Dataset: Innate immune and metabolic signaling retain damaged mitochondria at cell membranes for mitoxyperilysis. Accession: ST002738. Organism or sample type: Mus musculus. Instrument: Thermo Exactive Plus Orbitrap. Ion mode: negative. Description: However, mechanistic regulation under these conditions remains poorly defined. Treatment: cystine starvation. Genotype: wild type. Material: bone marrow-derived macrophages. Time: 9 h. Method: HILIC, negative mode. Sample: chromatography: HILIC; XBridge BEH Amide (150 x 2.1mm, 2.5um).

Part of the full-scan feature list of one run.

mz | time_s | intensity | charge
328.149 | 1165 | 6.6e5 | 1
410.152 | 1165 | 3.0e5 | -
242.965 | 1165 | 2.2e5 | -
650.721 | 1165 | 1.9e5 | -
82.003 | 1165 | 1.7e5 | -
369.151 | 1165 | 1.7e5 | -
318.033 | 1165 | 1.4e5 | -
631.948 | 1165 | 1.3e5 | -
328.943 | 1165 | 9.7e4 | -
492.990 | 1165 | 8.1e4 | -
482.254 | 1165 | 7.5e4 | -
402.011 | 1165 | 6.9e4 | -
656.162 | 1165 | 6.7e4 | -
821.352 | 1165 | 6.6e4 | -
424.898 | 1165 | 5.6e4 | -
572.009 | 1167 | 9.1e5 | 1
654.013 | 1167 | 6.4e5 | -
243.997 | 1167 | 6.4e5 | -
236.030 | 1167 | 2.9e5 | -
197.970 | 1167 | 2.1e5 | -
427.019 | 1167 | 1.7e5 | -
140.974 | 1167 | 1.5e5 | -
385.938 | 1167 | 1.5e5 | -
422.018 | 1167 | 1.4e5 | -
549.943 | 1167 | 1.3e5 | -
448.004 | 1167 | 1.3e5 | -
574.994 | 1167 | 1.3e5 | -
385.016 | 1167 | 1.3e5 | -
510.982 | 1167 | 1.0e5 | -
342.979 | 1167 | 9.8e4 | -
406.998 | 1167 | 9.7e4 | -
383.959 | 1167 | 9.3e4 | -
386.021 | 1167 | 9.1e4 | -
374.014 | 1167 | 7.8e4 | -
261.979 | 1167 | 7.5e4 | -
506.901 | 1167 | 7.2e4 | -
281.952 | 1167 | 6.8e4 | -
170.043 | 1167 | 6.1e4 | -
485.003 | 1167 | 6.0e4 | -
360.568 | 1170 | 5.0e5 | -
140.999 | 1170 | 2.0e5 | -
160.962 | 1170 | 1.4e5 | -
301.955 | 1170 | 1.3e5 | -
428.980 | 1170 | 8.6e4 | -
140.970 | 1170 | 6.9e4 | -
592.986 | 1170 | 6.6e4 | -
713.953 | 1170 | 6.5e4 | -
547.964 | 1170 | 5.5e4 | -
248.987 | 1170 | 4.9e4 | -
303.013 | 1172 | 1.3e5 | -
144.025 | 1172 | 7.4e4 | -
303.935 | 1172 | 6.5e4 | -
258.047 | 1172 | 5.6e4 | -
756.996 | 1172 | 4.4e4 | -
348.091 | 1175 | 1.3e5 | -
154.928 | 1175 | 1.1e5 | -
341.974 | 1175 | 1.1e5 | -
463.999 | 1175 | 1.0e5 | -
363.956 | 1175 | 1.0e5 | -
396.012 | 1175 | 7.1e4 | -
614.049 | 1175 | 5.9e4 | -
430.094 | 1175 | 5.8e4 | -
759.097 | 1177 | 1.0e6 | 1
333.530 | 1177 | 9.6e5 | -
326.043 | 1177 | 8.5e5 | -
689.049 | 1177 | 7.5e5 | 1
317.058 | 1177 | 7.0e5 | -
841.101 | 1177 | 5.6e5 | -
355.010 | 1177 | 5.2e5 | -
667.065 | 1177 | 5.0e5 | 1
304.061 | 1177 | 4.7e5 | -
272.089 | 1177 | 4.5e5 | -
328.048 | 1177 | 4.0e5 | -
342.139 | 1177 | 3.9e5 | -
328.058 | 1177 | 3.3e5 | -
266.088 | 1177 | 3.3e5 | -
335.024 | 1177 | 3.1e5 | -
259.141 | 1177 | 2.3e5 | -
771.053 | 1177 | 2.2e5 | -
711.030 | 1177 | 2.2e5 | -
361.996 | 1177 | 2.1e5 | -
350.040 | 1177 | 2.0e5 | -
338.049 | 1177 | 1.9e5 | -
424.143 | 1177 | 1.7e5 | -
128.035 | 1177 | 1.6e5 | -
853.057 | 1177 | 1.6e5 | -
285.131 | 1177 | 1.5e5 | -
775.873 | 1177 | 1.3e5 | -
346.015 | 1177 | 1.3e5 | -
733.012 | 1177 | 1.3e5 | -
776.124 | 1177 | 8.6e4 | -
341.144 | 1177 | 8.1e4 | -
98.974 | 1177 | 5.6e4 | -
588.150 | 1177 | 5.5e4 | -
156.925 | 1177 | 4.8e4 | -
356.008 | 1179 | 2.2e5 | 2
620.496 | 1179 | 1.7e5 | -
259.970 | 1179 | 1.7e5 | -
426.162 | 1179 | 1.7e5 | -
506.145 | 1179 | 1.2e5 | -
268.942 | 1179 | 9.9e4 | -
355.512 | 1179 | 7.7e4 | -
307.080 | 1179 | 7.4e4 | -
425.981 | 1179 | 6.7e4 | -
279.973 | 1179 | 5.9e4 | -
141.054 | 1179 | 4.0e4 | -
485.667 | 1182 | 7.1e5 | 2
314.978 | 1182 | 3.9e5 | -
515.678 | 1182 | 1.9e5 | -
359.125 | 1182 | 7.5e4 | -
629.969 | 1182 | 6.9e4 | -
538.020 | 1182 | 4.8e4 | -
260.910 | 1182 | 4.2e4 | -
141.045 | 1182 | 3.8e4 | -
140.983 | 1182 | 3.6e4 | -
438.158 | 1184 | 1.3e5 | -
141.036 | 1184 | 1.2e5 | -
258.913 | 1184 | 1.1e5 | -
216.928 | 1184 | 6.8e4 | -
292.011 | 1184 | 3.7e4 | -
356.155 | 1187 | 4.1e5 | -
756.963 | 1187 | 4.0e5 | -
99.006 | 1187 | 2.7e5 | -
849.063 | 1187 | 2.7e5 | 3
757.163 | 1187 | 1.9e5 | -
856.391 | 1187 | 1.1e5 | 3
630.800 | 1187 | 9.2e4 | -
757.364 | 1187 | 8.1e4 | -
864.052 | 1187 | 7.9e4 | -
352.006 | 1187 | 6.4e4 | -
410.062 | 1187 | 5.6e4 | -
637.044 | 1187 | 5.5e4 | -
752.756 | 1187 | 5.5e4 | -
199.968 | 1187 | 5.2e4 | -
480.985 | 1187 | 4.4e4 | -
326.942 | 1187 | 4.2e4 | -
141.064 | 1187 | 3.8e4 | -
646.221 | 1189 | 5.0e5 | 1
756.762 | 1189 | 3.3e5 | -
756.562 | 1189 | 1.9e5 | -
586.199 | 1189 | 1.8e5 | -
668.204 | 1189 | 1.6e5 | -
181.009 | 1189 | 1.6e5 | -
829.274 | 1189 | 1.5e5 | -
783.248 | 1189 | 1.5e5 | -
628.211 | 1189 | 1.4e5 | -
642.147 | 1189 | 7.1e4 | -
298.931 | 1189 | 3.3e4 | -
425.081 | 1191 | 9.7e5 | 1
447.062 | 1191 | 4.7e5 | -
301.163 | 1191 | 4.1e5 | -
244.141 | 1191 | 3.7e5 | -
478.139 | 1191 | 2.4e5 | -
326.145 | 1191 | 1.7e5 | -
524.964 | 1191 | 1.4e5 | -
560.143 | 1191 | 1.2e5 | -
146.025 | 1191 | 9.7e4 | -
408.148 | 1191 | 7.6e4 | -
434.009 | 1191 | 6.7e4 | -
383.166 | 1191 | 6.1e4 | -
144.025 | 1191 | 5.8e4 | -
120.013 | 1191 | 4.4e4 | -
240.994 | 1191 | 4.2e4 | -
481.000 | 1194 | 7.6e5 | 1
396.137 | 1194 | 4.0e5 | -
502.982 | 1194 | 2.6e5 | -
504.977 | 1194 | 1.4e5 | -
239.996 | 1194 | 1.0e5 | -
526.959 | 1194 | 9.4e4 | -
283.264 | 1194 | 7.1e4 | -
406.132 | 1194 | 7.0e4 | -
303.049 | 1194 | 3.4e4 | -
141.042 | 1194 | 3.1e4 | -
260.892 | 1194 | 3.1e4 | -
302.147 | 1196 | 5.6e5 | 1
434.178 | 1196 | 2.5e5 | -
324.129 | 1196 | 1.5e5 | -
368.995 | 1196 | 4.2e4 | -
128.005 | 1196 | 4.0e4 | -
121.014 | 1196 | 3.9e4 | -
143.991 | 1199 | 2.9e5 | -
510.071 | 1199 | 2.4e5 | 1
406.086 | 1199 | 1.8e5 | -
592.074 | 1199 | 1.3e5 | -
140.973 | 1199 | 9.4e4 | -
674.080 | 1199 | 7.7e4 | -
82.003 | 1199 | 7.5e4 | -
93.035 | 1199 | 4.7e4 | -
397.985 | 1199 | 4.3e4 | -
282.107 | 1199 | 3.5e4 | -
215.015 | 1199 | 3.5e4 | -
428.068 | 1201 | 5.0e5 | 1
486.693 | 1201 | 3.7e5 | 2
651.213 | 1201 | 3.4e5 | 2
236.065 | 1201 | 2.7e5 | 1
414.211 | 1201 | 2.6e5 | 1
324.083 | 1201 | 2.3e5 | -
516.704 | 1201 | 1.5e5 | -
204.988 | 1201 | 1.3e5 | -
296.123 | 1201 | 1.2e5 | -
286.991 | 1201 | 1.2e5 | -
642.208 | 1201 | 1.0e5 | 2
584.169 | 1201 | 9.0e4 | -
182.059 | 1201 | 4.0e4 | -
179.038 | 1204 | 2.6e5 | -
562.187 | 1204 | 2.6e5 | 1
346.065 | 1204 | 2.6e5 | 1
437.163 | 1204 | 2.2e5 | -
701.739 | 1204 | 1.7e5 | 2
221.031 | 1204 | 1.3e5 | -
156.912 | 1204 | 7.0e4 | -
644.191 | 1204 | 6.8e4 | -
149.945 | 1204 | 5.9e4 | -
502.165 | 1204 | 5.5e4 | -
301.052 | 1204 | 5.3e4 | -
398.982 | 1204 | 4.6e4 | -
233.028 | 1204 | 4.4e4 | -
154.051 | 1204 | 4.2e4 | -
166.051 | 1204 | 4.0e4 | -
88.040 | 1204 | 3.7e4 | -
495.936 | 1204 | 3.6e4 | -
549.180 | 1206 | 6.1e5 | 2
274.141 | 1206 | 4.3e5 | -
134.047 | 1206 | 4.0e5 | -
590.182 | 1206 | 1.9e5 | -
398.130 | 1206 | 1.6e5 | -
171.028 | 1206 | 1.3e5 | -
122.985 | 1206 | 1.2e5 | -
519.167 | 1206 | 1.1e5 | -
267.090 | 1206 | 7.4e4 | -
319.094 | 1206 | 6.2e4 | -
161.046 | 1206 | 6.1e4 | -
378.126 | 1206 | 5.7e4 | -
215.051 | 1206 | 5.5e4 | -
197.093 | 1206 | 5.3e4 | -
482.756 | 1206 | 5.0e4 | -
250.046 | 1206 | 5.0e4 | -
338.989 | 1206 | 4.8e4 | -
120.017 | 1206 | 4.2e4 | -
144.066 | 1206 | 4.2e4 | -
205.160 | 1206 | 3.4e4 | -
175.043 | 1206 | 3.2e4 | -
357.189 | 1208 | 3.4e5 | 1
265.075 | 1208 | 2.9e5 | -
540.174 | 1208 | 1.8e5 | -
599.704 | 1208 | 1.2e5 | 2
316.979 | 1208 | 7.9e4 | -
410.152 | 1208 | 4.6e4 | -
835.287 | 1208 | 4.0e4 | -
457.253 | 1208 | 3.8e4 | -
318.974 | 1208 | 3.8e4 | -
112.923 | 1208 | 3.4e4 | -
328.149 | 1211 | 5.3e5 | -
288.131 | 1211 | 1.5e5 | -
494.673 | 1211 | 9.9e4 | -
629.716 | 1211 | 9.2e4 | -
179.056 | 1211 | 3.3e4 | -
202.120 | 1213 | 2.2e5 | -
134.866 | 1213 | 1.5e5 | -
486.268 | 1213 | 1.0e5 | -
650.721 | 1213 | 6.2e4 | -
103.957 | 1213 | 5.3e4 | -
119.035 | 1213 | 3.4e4 | -
782.264 | 1216 | 1.0e6 | 1
301.163 | 1216 | 4.1e5 | 1
458.662 | 1216 | 3.4e5 | -
342.139 | 1216 | 2.5e5 | -
559.723 | 1216 | 1.7e5 | 2
298.138 | 1216 | 1.5e5 | -
803.279 | 1216 | 1.4e5 | 2
118.051 | 1216 | 1.4e5 | -
752.756 | 1216 | 8.1e4 | 2
261.134 | 1216 | 7.1e4 | -
145.062 | 1216 | 4.9e4 | -
92.928 | 1216 | 4.8e4 | -
312.129 | 1216 | 4.8e4 | -
412.256 | 1216 | 4.3e4 | -
225.099 | 1216 | 3.9e4 | -
343.199 | 1216 | 3.5e4 | -
230.126 | 1218 | 4.5e5 | 1
130.087 | 1218 | 6.1e4 | -
374.205 | 1218 | 5.5e4 | -
274.094 | 1218 | 5.2e4 | -
191.067 | 1218 | 5.0e4 | -
469.167 | 1218 | 4.4e4 | -
479.686 | 1221 | 7.9e5 | -
509.696 | 1221 | 3.1e5 | -
462.220 | 1221 | 1.1e5 | -
430.213 | 1221 | 5.9e4 | -
94.925 | 1221 | 3.6e4 | -
742.449 | 1221 | 3.6e4 | -
441.247 | 1221 | 3.6e4 | -
260.125 | 1223 | 3.3e5 | 1
487.665 | 1223 | 2.5e5 | 2
203.104 | 1223 | 2.4e5 | -
296.123 | 1223 | 1.5e5 | -
271.998 | 1223 | 1.5e5 | -
138.860 | 1223 | 5.6e4 | -
250.981 | 1223 | 5.0e4 | -
253.952 | 1223 | 4.4e4 | -
131.046 | 1223 | 4.2e4 | -
205.083 | 1223 | 3.5e4 | -
530.172 | 1226 | 1.1e6 | 1
566.695 | 1226 | 3.7e5 | 2
260.161 | 1226 | 1.9e5 | -
856.502 | 1226 | 1.7e5 | 2
280.035 | 1226 | 1.1e5 | -
836.958 | 1226 | 1.0e5 | 3
323.078 | 1226 | 8.2e4 | -
218.035 | 1226 | 7.1e4 | -
136.862 | 1226 | 6.8e4 | -
308.098 | 1226 | 5.7e4 | -
156.991 | 1226 | 4.6e4 | -
241.094 | 1226 | 4.0e4 | -
330.060 | 1226 | 3.9e4 | -
175.072 | 1226 | 3.3e4 | -
889.314 | 1226 | 3.3e4 | -
539.283 | 1228 | 1.9e5 | -
146.046 | 1228 | 1.8e5 | -
557.179 | 1228 | 1.8e5 | 2
607.702 | 1228 | 1.2e5 | 2
802.787 | 1228 | 8.7e4 | -
191.083 | 1228 | 3.9e4 | -
742.220 | 1231 | 1.0e6 | 1
531.691 | 1231 | 7.2e5 | 2
503.161 | 1231 | 1.6e5 | 1
706.244 | 1231 | 1.3e5 | 1
587.183 | 1231 | 1.2e5 | 1
766.266 | 1231 | 1.2e5 | 1
487.173 | 1231 | 1.1e5 | -
545.171 | 1231 | 9.0e4 | -
258.157 | 1231 | 6.9e4 | -
383.120 | 1231 | 6.5e4 | -
546.696 | 1231 | 6.4e4 | -
687.199 | 1231 | 6.4e4 | -
545.268 | 1231 | 5.3e4 | -
769.241 | 1231 | 4.8e4 | -
804.222 | 1231 | 3.9e4 | -
287.147 | 1233 | 5.8e5 | 1
196.994 | 1233 | 2.8e5 | -
299.006 | 1233 | 1.1e5 | -
326.144 | 1233 | 9.6e4 | -
239.016 | 1233 | 7.3e4 | -
422.214 | 1233 | 6.4e4 | -
192.959 | 1233 | 5.2e4 | -
174.992 | 1233 | 4.9e4 | -
220.996 | 1233 | 3.5e4 | -
656.328 | 1236 | 6.8e4 | 3
228.064 | 1236 | 3.1e4 | -
552.714 | 1241 | 3.4e5 | 2
560.203 | 1241 | 1.4e5 | 2
355.160 | 1241 | 3.1e4 | -
133.014 | 1243 | 9.9e5 | 1
85.029 | 1243 | 3.0e5 | -
505.664 | 1243 | 1.9e5 | -
890.974 | 1243 | 8.0e4 | 3
598.283 | 1243 | 7.6e4 | 1
195.051 | 1243 | 7.2e4 | -
288.131 | 1243 | 7.1e4 | -
398.130 | 1243 | 6.5e4 | -
314.133 | 1243 | 5.2e4 | -
173.004 | 1243 | 5.2e4 | -
147.030 | 1243 | 5.1e4 | -
436.194 | 1243 | 4.8e4 | -
422.178 | 1243 | 4.6e4 | -
371.105 | 1243 | 4.0e4 | -
237.989 | 1243 | 4.0e4 | -
173.082 | 1243 | 3.8e4 | -
470.255 | 1243 | 3.5e4 | -
398.104 | 1243 | 3.2e4 | -
202.120 | 1246 | 1.1e6 | 1
630.208 | 1246 | 4.0e5 | 2
125.899 | 1246 | 2.7e5 | -
680.734 | 1246 | 1.6e5 | 2
621.203 | 1246 | 9.5e4 | -
373.209 | 1246 | 7.4e4 | -
115.004 | 1246 | 6.5e4 | -
174.041 | 1246 | 4.1e4 | -
473.668 | 1248 | 4.0e5 | 2
567.720 | 1248 | 1.6e5 | 2
571.711 | 1248 | 1.1e5 | -
171.006 | 1248 | 4.1e4 | -
284.123 | 1248 | 3.6e4 | -
233.078 | 1248 | 3.5e4 | -
176.936 | 1248 | 3.4e4 | -
61.988 | 1251 | 4.9e5 | -
515.624 | 1251 | 4.6e5 | 1
498.656 | 1251 | 3.3e5 | -
298.138 | 1251 | 2.8e5 | -
217.989 | 1251 | 9.1e4 | -
252.112 | 1251 | 6.9e4 | -
172.146 | 1251 | 6.5e4 | -
245.086 | 1251 | 6.5e4 | -
274.094 | 1251 | 6.3e4 | -
896.339 | 1251 | 4.3e4 | -
314.112 | 1251 | 3.9e4 | -
270.003 | 1253 | 4.1e5 | 1
731.749 | 1253 | 1.5e5 | 2
782.274 | 1253 | 1.3e5 | 2
635.294 | 1253 | 9.9e4 | -
